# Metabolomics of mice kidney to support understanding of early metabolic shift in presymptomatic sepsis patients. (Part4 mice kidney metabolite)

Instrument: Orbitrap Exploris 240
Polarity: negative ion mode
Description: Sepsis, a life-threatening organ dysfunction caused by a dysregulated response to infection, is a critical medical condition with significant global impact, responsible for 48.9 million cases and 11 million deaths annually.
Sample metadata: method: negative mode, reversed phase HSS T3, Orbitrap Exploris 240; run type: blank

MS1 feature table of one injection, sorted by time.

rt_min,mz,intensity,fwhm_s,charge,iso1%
4.00,185.947,3.3e4,10,-,-
4.00,751.866,2.5e4,7,-,-
4.02,298.050,9.2e4,6,-,-
4.02,128.878,8.4e4,6,-,-
4.02,343.031,7.7e4,6,-,-
4.02,403.008,6.7e4,6,-,-
4.02,187.861,5.8e4,6,-,-
4.02,339.838,5.0e4,4,-,-
4.02,233.051,4.2e4,4,-,-
4.02,87.925,4.0e4,158,-,-
4.02,193.877,3.3e4,6,-,-
4.02,543.157,3.3e4,5,-,-
4.02,185.845,3.1e4,6,-,-
4.02,560.939,2.8e4,6,-,-
4.02,577.941,2.4e4,5,-,-
4.03,277.041,1.3e5,5,-,-
4.03,126.881,1.1e5,6,-,-
4.03,378.229,1.1e5,3,-,-
4.03,349.868,7.5e4,7,-,-
4.03,302.063,6.9e4,6,-,-
4.03,103.920,6.8e4,138,-,-
4.03,702.096,6.5e4,4,1,36
4.03,484.189,6.2e4,3,-,-
4.03,278.049,6.2e4,3,-,-
4.03,213.918,6.2e4,8,-,-
4.03,475.376,5.9e4,3,-,-
4.03,416.201,5.5e4,3,-,-
4.03,266.023,5.2e4,3,-,-
4.03,140.150,5.1e4,4,-,-
4.03,326.206,5.0e4,3,-,-
4.03,589.370,4.8e4,3,-,-
4.03,397.215,4.1e4,4,-,-
4.03,393.202,4.0e4,4,-,-
4.03,327.084,3.6e4,5,-,-
4.03,397.277,3.6e4,3,-,-
4.03,383.232,3.3e4,4,-,-
4.03,221.025,3.3e4,6,-,-
4.03,527.163,3.3e4,4,-,-
4.03,157.931,3.2e4,9,-,-
4.03,268.020,3.2e4,3,-,-
4.03,548.938,3.0e4,8,-,-
4.03,299.058,3.0e4,3,-,-
4.03,443.220,2.9e4,3,-,-
4.03,442.016,2.8e4,5,-,-
4.03,292.034,2.7e4,4,-,-
4.03,256.119,2.5e4,3,-,-
4.04,283.077,1.1e5,5,-,-
4.04,493.211,9.2e4,4,-,-
4.04,520.375,9.2e4,3,-,-
4.04,267.012,8.5e4,6,-,-
4.04,378.212,7.3e4,3,-,-
4.04,432.011,6.8e4,5,-,-
4.04,424.234,6.7e4,3,-,-
4.04,335.229,6.6e4,3,-,-
4.04,164.836,6.6e4,6,-,-
4.04,302.989,5.6e4,6,-,-
4.04,274.038,5.4e4,5,-,-
4.04,240.076,5.3e4,5,-,-
4.04,447.206,4.8e4,3,-,-
4.04,424.217,4.7e4,3,-,-
4.04,344.039,4.6e4,3,-,-
4.04,398.006,4.2e4,5,-,-
4.04,369.189,4.1e4,4,-,-
4.04,230.047,3.8e4,4,-,-
4.04,377.223,3.6e4,3,-,-
4.04,309.070,3.2e4,5,-,-
4.04,287.076,3.0e4,4,-,-
4.04,526.156,2.6e4,4,-,-
4.04,258.085,2.5e4,6,-,-
4.04,149.887,2.5e4,6,-,-
4.04,474.370,2.4e4,3,-,-
4.04,562.205,2.4e4,4,-,-
4.04,329.099,2.4e4,3,-,-
4.05,188.941,6.5e4,9,1,17
4.05,300.992,6.4e4,6,-,-
4.05,229.937,4.5e4,10,-,-
4.05,330.072,3.8e4,5,-,-
4.05,183.848,3.7e4,7,-,-
4.05,143.952,3.5e4,7,-,-
4.05,434.011,3.1e4,6,-,-
4.05,297.044,2.6e4,3,-,-
4.05,302.874,2.6e4,8,-,-
4.06,158.908,7.1e4,40,-,-
4.06,352.054,4.2e4,5,-,-
4.06,175.942,3.7e4,8,-,-
4.06,283.061,3.3e4,4,-,-
4.06,345.028,2.8e4,6,-,-
4.06,443.004,2.8e4,6,-,-
4.06,276.035,2.6e4,3,-,-
4.06,305.870,2.5e4,27,-,-
4.07,106.944,3.7e4,25,-,-
4.10,275.919,1.2e5,13,-,-
4.10,265.890,1.1e5,13,-,-
4.10,101.934,8.0e4,3,-,-
4.10,115.921,7.5e4,3,-,-
4.10,143.884,7.1e4,19,-,-
4.10,145.881,6.6e4,12,-,-
4.10,163.897,6.6e4,3,-,-
4.10,134.895,6.3e4,3,-,-
4.10,169.907,6.2e4,19,-,-
